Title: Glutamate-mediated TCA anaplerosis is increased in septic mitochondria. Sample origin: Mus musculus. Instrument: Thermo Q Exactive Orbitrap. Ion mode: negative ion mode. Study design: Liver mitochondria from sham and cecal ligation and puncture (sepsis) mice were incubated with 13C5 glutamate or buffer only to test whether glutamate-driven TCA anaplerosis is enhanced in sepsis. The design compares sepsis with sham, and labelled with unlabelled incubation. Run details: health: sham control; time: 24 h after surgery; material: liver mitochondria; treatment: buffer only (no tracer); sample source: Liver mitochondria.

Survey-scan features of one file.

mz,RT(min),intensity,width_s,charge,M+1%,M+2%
517.191,1.45,1.8e6,2,-,-,-
1007.323,1.45,1.8e6,2,1,33,-
556.167,1.45,1.2e6,3,-,-,-
415.111,1.45,1.1e6,3,-,-,-
547.201,1.45,9.5e5,2,-,-,-
473.164,1.45,8.4e5,2,-,-,-
558.217,1.45,8.2e5,2,-,-,-
561.217,1.45,7.1e5,2,-,-,-
476.164,1.45,6.5e5,3,-,-,-
533.185,1.45,4.5e5,2,-,-,-
544.202,1.45,4.3e5,2,-,-,-
496.181,1.45,3.4e5,2,-,-,-
768.276,1.45,2.7e5,2,-,-,-
606.227,1.45,2.7e5,2,-,-,-
73.915,1.45,2.0e5,2,-,-,-
719.202,1.46,1.2e6,20,-,-,-
681.210,1.47,1.1e6,3,-,-,-
435.093,1.47,5.5e5,3,-,-,-
114.042,1.47,4.3e5,9,-,-,-
683.699,1.47,2.4e5,10,-,-,-
82.697,1.47,2.2e5,5,-,-,-
417.126,1.48,4.1e6,10,-,-,-
85.280,1.48,1.5e6,2,-,-,-
729.230,1.48,1.4e6,5,1,25,-
170.809,1.48,1.2e6,5,-,-,-
113.024,1.48,6.9e5,5,-,-,-
117.124,1.48,6.2e5,6,-,-,-
445.121,1.48,6.0e5,6,-,-,-
469.133,1.48,5.3e5,6,-,-,-
459.137,1.48,4.1e5,6,-,-,-
100.285,1.48,3.5e5,17,-,-,-
405.109,1.48,3.5e5,9,-,-,-
171.060,1.48,3.1e5,6,-,-,-
413.131,1.48,3.1e5,3,-,-,-
339.282,1.48,3.0e5,7,-,-,-
399.116,1.48,2.6e5,2,-,-,-
457.158,1.48,2.4e5,7,-,-,-
117.195,1.48,2.1e5,5,-,-,-
688.458,1.48,2.1e5,6,-,-,-
76.139,1.49,3.0e6,3,-,-,-
119.034,1.49,2.7e6,5,-,-,-
71.013,1.49,2.2e6,4,-,-,-
429.127,1.49,1.6e6,6,1,26,-
445.158,1.49,1.0e6,13,-,-,-
113.930,1.49,1.0e6,4,-,-,-
501.221,1.49,5.8e5,5,-,-,-
339.094,1.49,4.7e5,3,-,-,-
521.174,1.49,3.8e5,6,-,-,-
441.127,1.49,3.3e5,7,-,-,-
342.953,1.49,3.0e5,6,-,-,-
682.752,1.49,2.8e5,5,-,-,-
341.968,1.49,2.4e5,3,-,-,-
388.111,1.50,1.4e6,6,1,14,-
113.024,1.50,8.8e5,8,-,-,-
430.122,1.50,4.0e5,8,-,-,-
678.052,1.50,2.3e5,5,-,-,-
87.008,1.50,2.0e5,3,-,-,-
401.118,1.51,2.6e6,7,-,-,-
401.120,1.51,2.1e6,8,-,-,-
401.114,1.51,9.4e5,9,-,-,-
418.129,1.51,6.2e5,7,-,-,-
464.143,1.51,4.5e5,6,-,-,-
384.116,1.51,4.4e5,7,-,-,-
128.587,1.51,2.8e5,5,-,-,-
92.326,1.51,2.8e5,7,-,-,-
114.041,1.51,2.3e5,6,-,-,-
101.021,1.51,2.1e5,12,-,-,-
221.067,1.52,3.5e6,7,1,9,-
101.025,1.52,1.5e6,2,-,-,-
85.279,1.52,1.2e6,13,-,-,-
431.142,1.52,9.0e5,9,1,21,-
119.034,1.52,7.0e5,2,-,-,-
208.058,1.52,6.2e5,5,-,-,-
71.014,1.53,9.3e5,3,-,-,-
87.009,1.53,5.4e5,5,-,-,-
720.205,1.53,2.6e5,18,-,-,-
341.083,1.53,3.8e5,9,-,-,-
85.030,1.53,3.2e5,10,-,-,-
401.145,1.54,1.4e6,13,-,-,-
161.046,1.54,1.2e6,9,-,-,-
253.094,1.54,1.1e6,9,1,13,-
342.124,1.54,5.7e5,3,-,-,-
239.078,1.54,3.7e5,6,-,-,-
473.164,1.54,3.6e5,9,-,-,-
193.072,1.54,2.5e5,5,-,-,-
207.052,1.54,2.1e5,5,-,-,-
545.222,1.55,6.5e5,7,-,-,-
131.035,1.55,3.9e5,9,-,-,-
106.773,1.55,2.3e5,13,-,-,-
152.831,1.55,2.2e5,11,-,-,-
141.019,1.55,2.1e5,7,-,-,-
404.106,1.56,2.0e6,24,-,-,-
79.958,1.56,1.6e6,2,-,-,-
114.056,1.56,6.1e5,7,-,-,-
137.548,1.56,4.7e5,11,-,-,-
341.136,1.56,4.2e5,3,-,-,-
517.190,1.56,4.2e5,7,-,-,-
586.248,1.56,3.0e5,10,-,-,-
340.943,1.56,2.9e5,6,3,74,-
712.235,1.56,2.6e5,5,-,-,-
